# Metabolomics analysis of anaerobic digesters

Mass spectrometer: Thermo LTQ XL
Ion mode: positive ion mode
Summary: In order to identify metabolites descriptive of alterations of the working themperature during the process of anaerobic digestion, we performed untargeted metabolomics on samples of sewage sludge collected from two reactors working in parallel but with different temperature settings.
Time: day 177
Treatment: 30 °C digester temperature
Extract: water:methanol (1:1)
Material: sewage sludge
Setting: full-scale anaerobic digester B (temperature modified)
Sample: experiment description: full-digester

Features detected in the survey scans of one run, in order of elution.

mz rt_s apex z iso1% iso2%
164.140 1392 1.7e4 - - -
415.325 1392 9.5e3 - - -
123.091 1393 3.0e5 - - -
224.128 1393 8.2e3 - - -
64.015 1394 2.9e5 - - -
263.178 1394 8.3e3 - - -
330.336 1394 8.0e3 - - -
287.116 1394 9.6e4 - - -
289.113 1394 1.0e4 - - -
268.099 1395 9.1e3 - - -
267.172 1395 7.7e3 - - -
104.992 1398 1.6e4 - - -
124.094 1401 1.1e4 - - -
196.952 1402 1.1e4 - - -
164.125 1402 1.1e4 - - -
288.117 1402 9.7e3 - - -
165.109 1403 2.7e5 1 5 -
286.106 1403 1.3e4 - - -
204.141 1403 1.1e4 - - -
104.107 1403 9.3e3 - - -
449.216 1403 8.9e3 - - -
302.305 1404 1.5e4 - - -
372.347 1404 9.2e3 - - -
60.044 1404 3.5e5 - - -
286.120 1404 1.5e4 - - -
114.091 1404 1.4e4 - - -
326.067 1405 1.3e4 - - -
268.103 1405 1.2e4 - - -
164.124 1405 1.1e4 - - -
64.015 1406 2.7e5 - - -
325.072 1406 1.6e4 - - -
287.116 1407 9.6e4 - - -
146.094 1408 1.8e4 - - -
222.163 1408 1.2e4 - - -
81.044 1408 8.8e3 - - -
124.087 1408 8.3e3 - - -
459.350 1408 7.8e3 - - -
281.189 1409 8.0e3 - - -
207.159 1411 9.1e3 - - -
77.071 1411 7.8e3 - - -
176.139 1412 4.3e4 - - -
59.059 1413 1.2e4 - - -
326.067 1413 1.1e4 - - -
178.125 1414 1.8e4 - - -
124.086 1414 1.1e4 - - -
325.072 1414 1.0e4 - - -
165.965 1415 8.5e3 - - -
81.987 1416 1.8e4 - - -
286.108 1416 1.2e4 - - -
64.015 1418 2.8e5 1 2 -
165.109 1418 2.5e5 1 5 -
117.113 1418 6.7e4 - - -
112.896 1418 1.4e4 - - -
101.071 1419 9.0e4 - - -
164.120 1419 1.1e4 - - -
287.116 1421 8.4e4 - - -
164.106 1421 5.0e4 - - -
112.895 1422 2.2e4 - - -
164.106 1423 6.0e4 - - -
81.987 1424 1.9e4 - - -
60.044 1425 3.5e5 - - -
74.096 1425 8.4e4 - - -
95.060 1425 7.7e3 - - -
123.091 1425 2.0e5 - - -
81.044 1425 9.1e3 - - -
399.998 1426 8.7e3 - - -
83.060 1427 9.4e3 - - -
166.116 1428 7.9e3 - - -
325.073 1430 1.2e4 - - -
165.109 1431 2.3e5 - - -
287.116 1431 9.3e4 1 12 6
268.097 1431 1.5e4 - - -
164.101 1431 1.4e4 - - -
60.044 1432 3.1e5 - - -
286.123 1432 1.0e4 - - -
64.015 1433 2.9e5 - - -
286.107 1433 1.2e4 - - -
372.347 1433 8.3e3 - - -
88.075 1434 9.2e4 - - -
60.044 1435 3.3e5 1 2 -
263.178 1436 8.1e3 - - -
463.302 1437 1.2e4 - - -
449.216 1437 9.3e3 - - -
158.153 1437 8.0e3 - - -
64.015 1438 2.7e5 - - -
96.921 1439 1.4e4 - - -
151.096 1440 9.4e3 - - -
118.086 1442 1.0e5 - - -
164.106 1442 5.4e4 - - -
101.071 1443 7.3e4 - - -
164.121 1443 1.4e4 - - -
64.015 1444 3.0e5 - - -
158.996 1444 8.1e3 - - -
79.989 1445 3.9e5 - - -
164.116 1445 1.6e4 - - -
326.065 1445 1.1e4 - - -
526.430 1445 8.4e3 - - -
60.044 1446 3.5e5 - - -
287.116 1446 7.6e4 - - -
178.125 1448 1.2e4 - - -
212.087 1448 1.0e4 - - -
60.044 1450 3.4e5 - - -
286.107 1451 1.3e4 - - -
286.123 1451 9.2e3 - - -
274.274 1452 1.2e4 - - -
326.067 1452 9.6e3 - - -
146.094 1453 1.2e4 - - -
164.140 1453 8.9e3 - - -
345.169 1453 8.7e3 - - -
164.098 1453 8.1e3 - - -
81.044 1454 1.1e4 - - -
146.093 1455 1.6e4 - - -
104.992 1455 8.9e3 - - -
267.171 1456 7.6e3 - - -
64.015 1456 2.6e5 - - -
286.106 1456 1.2e4 - - -
415.324 1456 8.9e3 - - -
79.989 1457 3.8e5 - - -
60.044 1457 3.4e5 - - -
81.988 1457 2.2e4 - - -
287.116 1459 6.8e4 - - -
164.113 1459 3.5e4 - - -
164.171 1459 1.1e4 - - -
105.042 1459 1.1e4 - - -
56.049 1459 8.6e3 - - -
120.966 1461 1.1e4 - - -
330.336 1461 8.1e3 - - -
164.107 1463 4.8e4 - - -
165.109 1467 1.2e5 - - -
325.072 1467 1.5e4 - - -
105.042 1467 8.8e3 - - -
81.988 1468 1.6e4 - - -
64.015 1471 2.9e5 - - -
503.376 1475 7.9e3 - - -
81.044 1478 1.1e4 - - -
64.015 1479 2.7e5 1 2 -
60.044 1480 2.9e5 - - -
165.109 1481 8.5e4 - - -
382.027 1482 1.6e4 - - -
60.044 1484 3.0e5 - - -
114.091 1484 1.7e4 - - -
326.066 1485 1.1e4 - - -
112.895 1486 3.2e4 - - -
330.336 1491 7.9e3 - - -
104.992 1493 2.6e4 - - -
81.987 1496 1.7e4 - - -
64.015 1498 3.3e5 - - -
